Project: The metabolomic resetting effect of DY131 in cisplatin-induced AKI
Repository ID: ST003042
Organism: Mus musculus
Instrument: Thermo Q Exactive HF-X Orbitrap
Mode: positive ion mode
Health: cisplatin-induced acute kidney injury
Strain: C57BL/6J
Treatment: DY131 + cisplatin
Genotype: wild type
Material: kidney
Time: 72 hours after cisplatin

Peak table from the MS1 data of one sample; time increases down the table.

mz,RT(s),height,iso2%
430.2,601,1.9e4,-
262.2,601,9.9e3,-
181.0,602,1.9e5,-
217.1,602,1.2e4,-
538.1,602,6.4e3,-
97.1,603,2.2e5,-
238.2,603,3.2e4,-
265.1,603,2.7e4,-
663.4,603,1.4e4,-
242.2,604,1.9e4,-
219.2,604,9.9e3,-
247.1,604,6.5e3,-
76.1,604,6.2e3,-
256.3,605,2.5e5,-
294.2,605,1.0e4,-
330.1,605,9.8e3,-
191.2,606,5.1e4,-
134.1,606,2.8e4,-
303.1,606,6.8e3,-
177.1,607,6.2e4,-
310.2,607,5.5e4,-
315.1,607,1.4e4,-
323.2,607,1.2e4,-
234.2,607,5.7e3,-
175.1,608,7.1e4,-
238.2,608,2.7e4,-
250.2,608,1.2e4,-
145.1,608,1.1e4,-
359.1,609,5.9e4,-
189.1,609,7.7e3,-
252.2,610,5.1e4,-
179.1,610,1.7e4,-
302.1,610,1.1e4,-
217.1,610,8.4e3,-
121.1,611,1.9e4,-
324.1,612,8.6e3,-
265.1,613,3.1e4,-
250.2,613,1.2e4,-
261.1,613,6.0e3,-
267.2,613,4.6e3,-
211.2,614,1.7e4,-
402.1,614,8.0e3,-
332.1,614,5.2e3,-
220.1,615,7.6e3,-
323.2,616,1.2e4,-
243.1,617,1.9e4,-
251.2,617,7.3e3,-
307.2,617,7.2e3,-
203.0,617,5.1e3,-
225.2,618,4.6e4,-
288.1,618,3.3e4,-
386.1,618,2.9e4,-
292.2,618,1.1e4,-
334.1,618,8.4e3,-
303.0,618,6.2e3,-
287.1,618,6.1e3,-
297.2,618,4.7e3,-
187.1,619,3.9e4,-
183.1,619,9.8e3,-
235.2,619,7.7e3,-
234.2,619,5.7e3,-
200.1,620,2.2e4,-
173.1,620,1.4e4,-
298.2,620,4.1e3,-
264.2,621,6.6e3,-
250.2,623,9.2e3,-
72.1,623,8.7e3,-
329.1,623,5.2e3,-
211.2,624,1.2e4,-
196.2,624,1.1e4,-
229.2,624,4.9e3,-
201.1,624,4.4e3,-
157.1,625,1.1e4,-
230.2,625,5.3e3,-
296.2,625,3.9e3,-
187.1,626,4.1e4,-
183.1,626,1.0e4,-
346.9,626,7.6e3,-
140.1,627,5.7e4,-
247.1,627,8.9e3,-
323.2,627,7.9e3,-
294.2,627,6.3e3,-
244.9,627,6.0e3,-
248.1,627,4.7e3,-
392.2,628,4.3e3,-
179.1,630,1.1e4,-
538.2,630,5.1e3,-
140.1,631,7.1e4,-
265.1,631,2.5e4,-
182.1,631,1.9e4,-
173.1,631,1.2e4,-
225.2,633,2.9e4,-
309.2,633,5.9e3,-
82.1,633,5.0e3,-
137.0,634,6.9e4,-
310.2,634,2.9e4,-
898.8,634,5.3e3,-
198.1,635,7.5e3,-
269.1,635,6.3e3,-
901.8,636,6.1e3,-
304.2,636,3.9e3,-
212.2,637,5.1e4,-
265.1,637,2.4e4,-
200.1,637,1.8e4,-
874.8,637,5.5e3,-
234.2,637,5.1e3,-
329.2,637,3.8e3,-
186.1,638,7.7e3,-
161.1,639,7.8e3,-
298.2,639,5.0e3,-
189.1,640,6.6e3,-
113.1,641,3.0e4,-
166.1,641,2.2e4,-
182.1,641,2.1e4,-
900.8,641,8.9e3,-
784.6,641,6.1e3,-
334.1,641,6.0e3,-
303.0,641,3.1e3,-
876.8,642,8.1e3,-
908.8,642,5.4e3,-
201.1,642,4.0e3,-
310.2,644,3.3e4,-
902.8,644,2.3e4,-
161.1,644,1.1e4,-
247.1,644,9.9e3,-
433.3,644,6.9e3,-
323.2,644,6.4e3,-
153.1,645,5.3e4,-
113.1,645,3.1e4,-
198.1,645,8.2e3,-
330.1,645,5.3e3,-
260.2,645,3.9e3,-
212.2,646,6.6e4,-
81.0,646,9.7e3,-
760.6,646,5.0e3,-
220.1,646,3.4e3,-
420.3,647,6.9e3,-
362.9,647,5.0e3,-
905.8,647,4.0e3,-
140.1,648,9.5e4,-
211.2,648,8.3e3,-
198.0,648,8.0e3,-
923.7,648,4.8e3,-
212.2,650,8.8e4,-
402.1,650,5.9e3,-
124.0,651,4.3e4,-
142.1,651,2.1e4,-
176.1,651,7.0e3,-
758.2,651,5.6e3,-
216.1,651,5.2e3,-
256.3,652,4.9e4,-
265.1,652,2.2e4,-
904.8,652,8.6e3,-
145.1,652,6.0e3,-
208.2,653,1.8e5,-
241.0,653,5.3e3,-
296.3,653,3.8e3,-
104.1,654,3.2e5,-
97.1,654,8.9e4,-
877.8,654,6.3e3,-
346.1,655,1.8e4,-
256.3,656,5.4e4,-
236.1,656,2.9e4,-
224.2,657,1.6e4,-
291.1,657,1.6e4,-
307.1,657,9.2e3,-
211.1,658,8.4e3,-
104.1,660,3.6e5,-
310.2,660,4.9e4,-
177.1,660,1.8e4,-
136.9,660,1.7e4,-
197.1,660,1.2e4,-
352.3,660,5.3e3,-
170.1,661,3.5e4,-
265.1,661,1.8e4,-
187.1,662,5.3e4,-
79.0,662,8.7e3,-
264.2,662,6.0e3,-
279.2,662,5.1e3,-
218.1,662,4.1e3,-
194.2,663,1.2e5,-
167.1,663,6.1e4,-
258.1,663,2.6e4,-
251.0,663,1.5e4,-
247.1,663,1.1e4,-
197.1,663,1.1e4,-
223.1,663,7.8e3,-
192.1,663,7.2e3,-
251.2,663,6.3e3,-
201.1,663,5.6e3,-
224.2,663,1.9e4,-
198.1,663,1.3e4,-
196.1,663,9.0e3,-
296.3,663,7.2e3,-
278.1,663,6.8e3,-
216.1,663,5.8e3,-
76.1,663,4.1e3,-
160.9,664,2.0e4,-
235.2,664,7.6e3,-
258.1,665,3.1e4,-
